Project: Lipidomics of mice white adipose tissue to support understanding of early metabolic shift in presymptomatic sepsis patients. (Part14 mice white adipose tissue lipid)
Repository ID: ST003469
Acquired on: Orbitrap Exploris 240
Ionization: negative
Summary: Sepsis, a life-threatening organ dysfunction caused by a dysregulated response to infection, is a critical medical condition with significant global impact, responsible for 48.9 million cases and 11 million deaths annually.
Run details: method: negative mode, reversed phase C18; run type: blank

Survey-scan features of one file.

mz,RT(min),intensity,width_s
448.100,9.12,3.2e4,22
306.919,9.12,2.9e4,69
238.858,9.12,2.6e4,15
308.936,9.12,2.6e4,23
524.850,9.13,5.0e4,27
323.885,9.13,3.2e4,9
227.925,9.13,2.5e4,9
203.844,9.15,4.7e4,17
603.809,9.16,2.8e4,21
225.798,9.17,5.4e4,5
361.889,9.17,4.4e4,7
227.796,9.17,4.0e4,9
359.871,9.17,3.8e4,30
299.919,9.17,3.8e4,6
390.873,9.17,3.3e4,35
508.817,9.17,3.1e4,26
203.060,9.17,2.9e4,21
233.931,9.17,2.8e4,7
208.936,9.17,2.7e4,32
584.206,9.17,2.7e4,10
458.129,9.17,2.5e4,10
706.760,9.17,2.5e4,10
323.900,9.18,3.8e4,25
290.934,9.18,3.7e4,19
631.818,9.18,3.6e4,19
309.870,9.18,3.4e4,6
384.161,9.18,3.3e4,12
355.158,9.18,3.1e4,5
628.806,9.18,2.9e4,43
436.816,9.18,2.3e4,5
293.179,9.19,5.6e4,11
309.174,9.19,5.2e4,9
233.915,9.19,4.1e4,16
208.977,9.19,4.0e4,17
551.800,9.19,3.0e4,30
214.783,9.19,2.6e4,25
312.857,9.19,2.5e4,13
281.854,9.19,2.5e4,64
212.929,9.19,2.3e4,21
305.917,9.20,5.3e4,111
644.789,9.20,3.2e4,13
243.947,9.20,2.4e4,5
289.938,9.21,4.7e4,13
204.940,9.21,4.0e4,21
628.251,9.21,3.1e4,18
437.814,9.21,3.0e4,11
490.112,9.21,2.9e4,4
637.766,9.21,2.8e4,10
556.816,9.21,2.8e4,6
704.299,9.22,5.2e4,7
592.837,9.22,4.5e4,21
342.825,9.22,3.1e4,38
582.819,9.22,3.1e4,14
272.959,9.22,3.0e4,17
728.751,9.22,2.5e4,6
254.917,9.22,2.3e4,9
236.929,9.22,2.2e4,4
446.846,9.24,4.7e4,18
337.205,9.24,3.6e4,9
445.109,9.24,3.3e4,16
748.746,9.24,2.7e4,19
699.803,9.24,2.4e4,9
560.886,9.24,2.2e4,4
294.953,9.25,5.2e4,15
576.802,9.25,5.2e4,8
700.804,9.25,4.8e4,16
774.809,9.25,3.6e4,33
384.875,9.25,3.4e4,27
660.825,9.25,3.2e4,52
525.867,9.25,2.7e4,11
696.794,9.25,2.2e4,11
291.200,9.26,4.7e4,13
768.791,9.26,3.7e4,14
544.184,9.26,2.9e4,11
221.851,9.26,2.4e4,59
216.780,9.26,2.3e4,21
327.180,9.26,2.2e4,5
222.842,9.27,4.6e4,33
541.839,9.27,3.6e4,16
202.940,9.27,3.1e4,14
466.161,9.27,2.4e4,10
619.223,9.27,2.4e4,9
634.761,9.28,3.5e4,17
417.077,9.28,3.3e4,12
395.908,9.28,3.0e4,73
385.892,9.28,2.9e4,5
308.936,9.28,2.8e4,13
576.175,9.28,2.6e4,8
608.330,9.28,2.5e4,5
227.495,9.28,2.2e4,24
514.833,9.29,3.8e4,7
520.832,9.29,2.7e4,11
585.821,9.29,2.3e4,12
617.227,9.30,4.0e4,25
513.169,9.30,3.7e4,26
616.840,9.30,2.6e4,8
569.845,9.30,2.3e4,10
318.852,9.30,2.3e4,17
454.134,9.32,2.8e4,21
254.924,9.34,2.5e4,5
234.912,9.35,2.9e4,25
500.141,9.35,2.7e4,24
654.807,9.36,4.8e4,32
295.044,9.36,3.6e4,21
304.940,9.36,2.9e4,12
243.947,9.36,2.5e4,5
247.840,9.37,2.5e4,21
381.859,9.38,2.5e4,12
588.820,9.38,2.5e4,7
354.913,9.38,2.4e4,14
221.852,9.38,2.2e4,5
303.913,9.39,2.2e4,11
227.932,9.40,2.6e4,3
305.899,9.40,2.3e4,6
208.936,9.44,2.3e4,27
253.773,9.46,3.3e4,11
238.858,9.46,2.5e4,23
223.899,9.47,3.1e4,15
379.156,9.47,2.4e4,9
248.849,9.48,2.7e4,30
385.892,9.48,2.6e4,7
755.762,9.49,3.6e4,5
491.830,9.49,2.9e4,29
233.931,9.50,5.3e4,5
262.858,9.50,5.2e4,3
366.905,9.50,4.6e4,5
250.981,9.50,4.4e4,7
247.983,9.50,4.2e4,5
293.884,9.50,2.8e4,31
576.175,9.50,2.4e4,5
241.883,9.50,2.3e4,11
207.919,9.50,2.3e4,7
236.929,9.50,2.2e4,5
573.789,9.51,3.0e4,11
236.759,9.51,2.3e4,7
458.129,9.52,2.7e4,8
774.809,9.54,3.1e4,8
712.838,9.54,2.8e4,7
227.932,9.54,2.3e4,32
490.112,9.55,2.2e4,6
454.135,9.56,2.5e4,14
569.847,9.57,2.6e4,5
379.156,9.57,2.4e4,5
457.879,9.58,3.4e4,58
588.820,9.58,3.1e4,11
634.761,9.58,2.9e4,11
492.831,9.58,2.9e4,27
212.929,9.58,2.6e4,7
566.774,9.58,2.3e4,7
211.949,9.58,2.3e4,14
520.832,9.59,3.0e4,27
450.844,9.60,2.3e4,13
254.924,9.61,3.1e4,11
411.880,9.61,2.7e4,12
238.871,9.61,2.5e4,10
508.816,9.61,2.3e4,5
556.814,9.62,2.9e4,5
635.759,9.62,2.7e4,7
506.133,9.62,2.5e4,25
517.834,9.62,2.4e4,9
312.739,9.64,2.8e4,7
371.841,9.64,2.3e4,7
258.916,9.65,2.8e4,63
448.100,9.65,2.7e4,35
565.280,9.68,2.8e4,7
764.717,9.70,2.3e4,5
312.856,9.71,2.4e4,33
243.947,9.72,2.8e4,24
324.882,9.72,2.3e4,39
306.919,9.73,2.9e4,17
246.965,9.73,2.3e4,7
515.115,9.73,2.3e4,10
222.028,9.76,2.3e4,14
680.756,9.78,3.2e4,6
320.876,9.78,2.3e4,27
227.795,9.79,4.2e4,9
687.774,9.79,3.8e4,73
551.800,9.79,3.3e4,8
306.859,9.79,3.0e4,16
223.848,9.79,2.6e4,39
411.881,9.79,2.5e4,5
589.833,9.79,2.4e4,7
254.924,9.79,2.3e4,8
671.797,9.80,2.7e4,17
291.200,9.80,2.5e4,26
774.809,9.81,2.6e4,5
247.840,9.81,2.5e4,36
748.742,9.81,2.3e4,4
328.880,9.82,2.5e4,11
280.825,9.82,2.4e4,33
417.078,9.82,2.2e4,17
229.881,9.83,2.3e4,21
278.908,9.85,5.0e4,33
206.966,9.85,2.6e4,7
326.946,9.85,2.4e4,5
244.849,9.86,2.4e4,25
603.810,9.87,2.5e4,15
573.789,9.88,4.3e4,21
293.884,9.88,2.3e4,15
506.133,9.89,3.2e4,15
